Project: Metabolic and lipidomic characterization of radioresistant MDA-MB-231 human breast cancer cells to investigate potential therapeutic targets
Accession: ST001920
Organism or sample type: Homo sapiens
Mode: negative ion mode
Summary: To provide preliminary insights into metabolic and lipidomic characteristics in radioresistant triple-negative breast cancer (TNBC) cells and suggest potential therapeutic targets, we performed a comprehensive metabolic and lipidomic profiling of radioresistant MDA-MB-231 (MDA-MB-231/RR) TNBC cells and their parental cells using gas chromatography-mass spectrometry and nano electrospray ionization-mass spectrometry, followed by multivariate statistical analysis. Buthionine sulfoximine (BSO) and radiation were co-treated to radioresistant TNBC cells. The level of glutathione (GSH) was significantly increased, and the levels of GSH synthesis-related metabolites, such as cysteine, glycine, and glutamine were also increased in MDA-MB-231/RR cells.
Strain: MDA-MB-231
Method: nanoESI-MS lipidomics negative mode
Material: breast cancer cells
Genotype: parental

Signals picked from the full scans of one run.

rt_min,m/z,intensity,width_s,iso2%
1.40,616.0,5.3e3,10,-
1.40,1042.8,3.2e3,3,-
1.40,556.3,3.0e3,2,-
1.40,533.6,3.0e3,4,-
1.40,812.5,2.7e3,14,-
1.40,1088.3,2.6e3,3,-
1.40,1042.5,2.6e3,10,-
1.40,610.3,6.3e3,2,-
1.40,588.0,5.4e3,10,-
1.40,809.8,4.4e3,13,-
1.40,630.6,3.4e3,7,-
1.40,783.8,3.3e3,4,-
1.40,575.6,2.9e3,2,-
1.40,619.1,2.7e3,5,-
1.40,621.2,2.6e3,5,-
1.40,1088.6,2.5e3,4,-
1.41,583.7,5.2e3,2,-
1.41,1040.6,4.5e3,2,-
1.41,775.7,4.0e3,7,-
1.41,790.7,3.9e3,2,-
1.41,577.7,3.7e3,6,-
1.41,633.0,3.4e3,6,-
1.41,632.4,3.4e3,6,-
1.41,1039.2,3.3e3,8,-
1.41,811.6,2.6e3,2,-
1.41,639.2,2.6e3,4,-
1.41,845.6,2.6e3,3,-
1.41,637.2,2.6e3,9,-
1.41,761.2,6.4e3,15,-
1.41,819.6,3.9e3,2,-
1.41,567.5,3.6e3,3,-
1.41,804.4,3.4e3,3,-
1.41,1062.6,2.7e3,7,-
1.41,640.2,2.7e3,5,-
1.41,558.1,4.9e3,8,-
1.41,582.4,4.8e3,2,-
1.41,888.7,4.1e3,3,-
1.41,1065.3,3.4e3,8,-
1.41,579.3,3.1e3,4,-
1.41,792.4,3.0e3,4,-
1.41,539.8,2.5e3,3,-
1.41,566.9,4.4e3,2,-
1.41,576.0,3.6e3,4,-
1.41,775.5,3.5e3,7,-
1.41,595.8,3.5e3,3,-
1.41,593.1,3.2e3,5,-
1.41,721.6,2.7e3,4,-
1.41,865.5,2.6e3,7,-
1.41,581.9,2.4e3,1,-
1.42,557.1,4.9e3,6,-
1.42,833.6,4.2e3,12,-
1.42,883.6,3.6e3,5,-
1.42,599.6,3.1e3,4,-
1.42,790.5,5.4e3,6,-
1.42,861.6,4.4e3,5,-
1.42,578.2,4.3e3,1,-
1.42,820.5,3.2e3,8,-
1.42,750.6,3.0e3,5,-
1.42,765.5,2.6e3,4,-
1.42,911.6,2.5e3,7,-
1.42,774.8,2.5e3,1,-
1.42,748.6,4.6e3,3,-
1.42,1038.9,2.7e3,10,-
1.42,596.2,5.9e3,13,-
1.42,578.0,5.1e3,9,-
1.42,592.0,4.3e3,7,-
1.42,594.8,4.0e3,2,-
1.42,1066.7,3.1e3,9,-
1.42,642.3,2.9e3,1,-
1.42,1014.5,2.7e3,7,-
1.42,626.1,2.5e3,5,-
1.42,1041.2,2.4e3,4,-
1.42,607.1,5.5e3,4,-
1.42,539.4,4.7e3,2,-
1.42,593.3,4.4e3,4,-
1.42,533.1,3.7e3,10,-
1.42,776.6,3.5e3,7,-
1.42,556.5,3.1e3,1,-
1.42,1012.5,2.9e3,12,-
1.42,507.1,2.8e3,8,-
1.43,818.4,5.4e3,5,-
1.43,1066.4,3.0e3,4,-
1.43,805.1,2.7e3,5,-
1.43,766.6,2.4e3,3,-
1.43,620.3,2.4e3,6,-
1.43,836.5,4.4e3,9,-
1.43,1039.5,3.8e3,2,-
1.43,615.5,2.9e3,4,-
1.43,635.0,2.7e3,10,-
1.43,1014.6,2.7e3,5,-
1.43,534.5,5.9e3,1,-
1.43,607.9,5.4e3,4,-
1.43,774.4,4.2e3,4,-
1.43,580.4,4.1e3,6,-
1.43,834.6,3.8e3,16,-
1.43,861.7,3.7e3,1,-
1.43,552.2,3.4e3,6,-
1.43,1065.8,3.3e3,9,-
1.43,624.0,3.2e3,2,-
1.43,834.1,3.0e3,5,-
1.43,1012.6,2.8e3,4,-
1.43,732.3,2.4e3,1,-
1.43,539.1,6.5e3,4,-
1.43,759.6,5.7e3,3,-
1.43,718.6,5.3e3,6,-
1.43,611.4,5.1e3,4,-
1.43,595.2,5.0e3,7,-
1.43,789.7,4.7e3,1,-
1.43,864.6,3.9e3,6,-
1.43,551.1,3.8e3,12,-
1.43,540.1,3.8e3,6,-
1.43,791.4,2.9e3,3,-
1.43,816.5,2.7e3,8,-
1.44,888.6,4.8e3,7,-
1.44,510.4,3.7e3,5,-
1.44,758.9,3.5e3,4,-
1.44,630.8,3.5e3,5,-
1.44,1041.7,3.1e3,6,-
1.44,598.1,3.1e3,8,-
1.44,804.4,2.9e3,4,-
1.44,634.2,2.9e3,16,-
1.44,1063.9,2.6e3,11,-
1.44,844.3,2.4e3,2,-
1.44,816.6,2.7e3,4,-
1.44,846.6,2.5e3,1,-
1.44,789.5,6.3e3,15,-
1.44,592.2,5.4e3,8,-
1.44,612.7,4.2e3,5,-
1.44,509.9,3.2e3,6,-
1.44,512.1,2.8e3,5,-
1.44,831.5,3.8e3,10,-
1.44,576.1,3.7e3,10,-
1.44,581.1,3.3e3,8,-
1.44,1012.9,3.1e3,3,-
1.44,568.7,2.9e3,2,-
1.44,642.1,2.6e3,6,-
1.44,539.0,6.8e3,5,-
1.44,590.2,4.1e3,13,-
1.44,508.2,3.0e3,4,-
1.44,844.5,2.9e3,7,-
1.44,599.2,2.8e3,7,-
1.44,1037.4,2.6e3,11,-
1.44,553.1,2.6e3,2,-
1.44,837.3,2.5e3,2,-
1.44,524.2,2.4e3,6,-
1.45,568.2,5.9e3,7,-
1.45,556.6,4.7e3,2,-
1.45,831.6,3.7e3,10,-
1.45,812.5,3.2e3,5,-
1.45,639.9,2.8e3,3,-
1.45,749.8,2.5e3,1,-
1.45,886.6,6.3e3,3,-
1.45,758.2,5.4e3,13,-
1.45,784.9,5.1e3,2,-
1.45,566.8,3.9e3,2,-
1.45,889.6,3.6e3,3,-
1.45,1040.9,3.4e3,4,-
1.45,746.5,3.0e3,8,-
1.45,750.6,2.9e3,5,-
1.45,1064.0,2.9e3,2,-
1.45,556.3,2.7e3,2,-
1.45,511.1,5.5e3,3,-
1.45,818.5,4.6e3,5,-
1.45,588.8,4.5e3,8,-
1.45,834.5,4.0e3,11,-
1.45,762.1,3.3e3,4,-
1.45,618.0,3.1e3,3,-
1.45,578.9,3.0e3,11,-
1.45,808.0,5.8e3,2,-
1.45,836.6,4.1e3,8,-
1.45,864.8,3.1e3,3,-
1.45,550.4,2.8e3,2,-
1.45,538.1,6.4e3,4,-
1.45,833.5,3.4e3,1,-
1.45,1067.3,2.8e3,7,-
1.45,792.5,2.6e3,5,-
1.46,789.6,5.3e3,1,-
1.46,557.1,4.8e3,11,-
1.46,861.6,4.4e3,3,-
1.46,836.0,3.7e3,2,-
1.46,1038.4,2.8e3,5,-
1.46,578.2,5.5e3,8,-
1.46,808.8,4.8e3,17,-
1.46,790.0,3.2e3,3,-
1.46,614.3,3.1e3,1,-
1.46,583.7,6.2e3,8,-
1.46,722.6,3.2e3,4,-
1.46,832.7,3.2e3,9,-
1.46,508.0,2.7e3,9,-
1.46,777.6,2.5e3,7,-
1.46,748.6,4.8e3,4,-
1.46,615.5,4.0e3,4,-
1.46,598.1,2.9e3,13,-
1.46,507.2,2.9e3,6,-
1.46,569.1,2.8e3,6,-
1.46,532.8,2.7e3,5,-
1.46,591.5,2.6e3,2,-
1.47,596.3,5.9e3,8,-
1.47,808.7,5.5e3,9,-
1.47,556.7,4.2e3,3,-
1.47,640.9,2.4e3,4,-
1.47,614.0,4.5e3,6,-
1.47,534.1,4.2e3,6,-
1.47,832.5,3.4e3,17,-
1.47,635.2,2.8e3,2,-
1.47,758.8,4.5e3,7,-
1.47,606.6,3.7e3,1,-
1.47,632.1,3.3e3,1,-
1.47,774.6,3.1e3,3,-
1.47,722.7,3.0e3,3,-
1.47,596.8,2.9e3,2,-
1.47,758.2,4.8e3,10,-
1.47,613.3,4.7e3,2,-
1.47,1040.5,4.2e3,7,-
1.47,719.6,3.6e3,10,-
1.47,640.0,3.1e3,3,-
1.47,540.1,3.3e3,4,-
1.47,615.0,3.3e3,10,-
1.47,612.8,3.3e3,1,-
1.47,821.6,2.4e3,6,-
1.47,552.5,2.4e3,1,-
1.48,835.6,5.8e3,10,-
1.48,550.3,3.4e3,1,-
1.48,1066.1,3.4e3,3,-
1.48,792.4,2.7e3,8,-
1.48,565.9,6.6e3,3,-
1.48,863.6,6.3e3,4,-
1.48,784.8,4.9e3,8,-
1.48,597.3,3.4e3,9,-
1.48,819.5,3.3e3,8,-
1.48,1041.9,2.5e3,5,-
1.48,538.1,6.4e3,7,-
1.48,1069.3,3.5e3,3,-
1.48,1064.5,3.2e3,10,-
1.48,883.6,3.0e3,4,-
1.48,631.6,2.4e3,11,-
1.48,787.6,6.6e3,1,-
1.48,583.9,6.6e3,4,-
1.48,606.9,5.0e3,4,-
1.48,580.2,3.9e3,9,-
1.48,615.7,3.9e3,1,-
1.48,567.8,3.7e3,1,-
1.48,804.6,2.5e3,1,-
1.48,535.8,6.7e3,3,-
1.48,596.1,5.7e3,6,-
1.48,591.1,3.9e3,8,-
1.48,551.1,3.4e3,6,-
1.48,512.1,3.2e3,6,-
1.48,774.6,3.1e3,3,-
1.48,833.0,3.1e3,6,-
1.48,1067.5,2.7e3,2,-
1.48,764.4,2.5e3,4,-
1.48,642.1,2.5e3,13,-
1.48,634.1,2.4e3,8,-
1.48,812.7,2.4e3,1,-
1.49,761.2,6.3e3,13,-
1.49,761.4,6.1e3,11,-
1.49,759.1,4.6e3,5,-
1.49,617.1,3.8e3,11,-
1.49,551.8,2.6e3,5,-
1.49,567.1,5.1e3,10,-
1.49,511.6,4.0e3,1,-
1.49,589.1,3.9e3,9,-
1.49,1040.6,3.8e3,7,-
1.49,1062.6,3.0e3,8,-
1.49,618.3,2.8e3,2,-
1.49,618.6,2.6e3,2,-
1.49,538.9,6.8e3,15,-
1.49,790.4,5.0e3,9,-
1.49,613.1,4.8e3,8,-
1.49,597.1,4.1e3,12,-
1.49,593.2,3.1e3,6,-
1.49,862.6,2.9e3,4,-
1.49,757.4,2.8e3,2,-
1.49,777.4,2.5e3,6,-
1.49,608.4,6.8e3,11,-
1.49,616.2,5.9e3,12,-
1.49,806.9,4.5e3,8,-
1.49,805.5,4.0e3,7,-
1.49,783.7,2.7e3,1,-
1.49,598.9,2.6e3,5,-
1.49,1044.0,2.4e3,4,-
1.49,609.3,5.8e3,1,-
1.49,610.4,5.2e3,1,-
1.49,784.1,5.2e3,8,-
1.49,550.2,3.9e3,7,-
1.50,835.8,5.5e3,2,-
1.50,818.6,4.2e3,1,-
1.50,557.8,4.0e3,4,-
1.50,600.1,3.2e3,10,-
1.50,746.6,2.9e3,11,-
1.50,613.0,4.8e3,2,-
1.50,859.5,2.6e3,5,-
1.50,886.6,6.0e3,4,-
1.50,557.0,5.1e3,8,-
1.50,537.8,4.6e3,2,-
1.50,775.5,3.8e3,6,-
1.50,749.6,3.4e3,10,-
1.50,623.1,3.0e3,11,-
1.50,721.7,2.9e3,2,-
1.50,1014.6,2.7e3,1,-
1.50,550.1,4.3e3,6,-
1.50,833.5,3.7e3,8,-
1.50,632.1,3.3e3,2,-
1.50,576.2,3.0e3,4,-
1.50,835.2,2.9e3,2,-
1.50,549.8,2.9e3,3,-
1.50,622.2,2.7e3,8,-
1.50,744.6,2.7e3,5,-
1.51,583.5,5.9e3,7,-
1.51,511.1,5.8e3,11,-
1.51,818.4,5.5e3,4,-
1.51,774.5,3.6e3,4,-
1.51,590.1,3.4e3,3,-
1.51,579.1,3.1e3,4,-
1.51,618.2,3.1e3,9,-
1.51,840.6,2.5e3,5,-
1.51,612.2,5.0e3,12,-
1.51,612.7,4.2e3,2,-
1.51,591.6,3.3e3,5,-
1.51,1060.8,2.4e3,8,-
1.51,886.6,5.8e3,5,-
1.51,759.0,4.3e3,7,-
1.51,1039.5,3.5e3,2,-
1.51,812.5,3.3e3,2,-
1.51,831.1,2.5e3,4,-
1.51,534.3,4.8e3,4,-
1.51,607.5,4.4e3,5,-
1.51,577.1,3.0e3,8,-
1.51,568.2,5.1e3,7,-
1.51,809.4,4.0e3,14,-
1.51,790.7,3.9e3,3,-
1.51,844.5,3.4e3,3,-
1.51,883.6,3.3e3,7,-
1.51,806.0,3.1e3,7,-
1.51,626.4,2.7e3,2,-
1.52,861.6,4.2e3,9,-
1.52,510.1,4.0e3,3,-
1.52,889.6,3.6e3,7,-
1.52,552.4,3.4e3,1,-
1.52,632.2,3.2e3,5,-
1.52,633.5,2.9e3,1,-
1.52,635.2,2.6e3,7,-
1.52,790.0,2.6e3,1,-
1.52,864.7,3.7e3,1,-
1.52,1066.8,3.3e3,11,-
1.52,1038.4,3.1e3,14,-
1.52,619.1,2.4e3,6,-
1.52,758.4,4.2e3,2,-
1.52,607.6,3.4e3,2,-
1.52,863.2,3.2e3,4,-
1.52,606.4,3.0e3,3,-
1.52,845.6,2.5e3,1,-
1.52,637.0,2.4e3,9,-
1.52,718.6,4.8e3,6,-
1.52,592.2,4.7e3,5,-
1.52,776.6,3.9e3,6,-
1.52,615.5,3.5e3,1,-
1.52,589.4,3.0e3,1,-
1.52,890.7,2.9e3,3,-
1.52,816.4,2.6e3,7,-
1.52,569.2,3.2e3,12,-
1.52,507.0,3.1e3,4,-
1.52,862.6,3.0e3,3,-
1.52,1064.5,2.4e3,3,-
1.53,509.0,6.8e3,5,-
1.53,614.1,4.2e3,6,-
1.53,631.1,3.3e3,5,-
1.53,791.4,2.8e3,6,-
1.53,1086.4,2.8e3,5,-
1.53,633.0,4.1e3,8,-
1.53,507.1,2.7e3,7,-
1.53,778.5,2.6e3,7,-
1.53,757.4,2.6e3,1,-
1.53,1014.4,2.5e3,7,-
1.53,556.6,4.6e3,4,-
1.53,593.6,4.3e3,1,-
1.53,576.1,3.4e3,9,-
1.53,1042.5,2.6e3,6,-
1.53,1065.9,2.5e3,2,-
1.53,763.4,2.4e3,4,-
1.53,745.6,2.4e3,9,-
1.53,758.7,4.5e3,12,-
1.53,773.5,3.2e3,2,-
1.53,549.3,3.2e3,3,-
1.53,764.4,2.8e3,5,-
1.54,560.2,5.3e3,5,-
1.54,593.3,3.7e3,6,-
1.54,591.2,3.6e3,8,-
1.54,837.1,3.6e3,2,-
1.54,750.5,3.5e3,1,-
1.54,1030.4,2.5e3,3,-
1.54,748.6,6.3e3,5,-
1.54,580.8,3.8e3,20,-
1.54,569.3,3.5e3,1,-
1.54,774.7,2.6e3,2,-
1.54,592.1,4.2e3,6,-
1.54,606.7,4.2e3,3,-
1.54,889.6,4.0e3,6,-
1.54,588.7,3.9e3,5,-
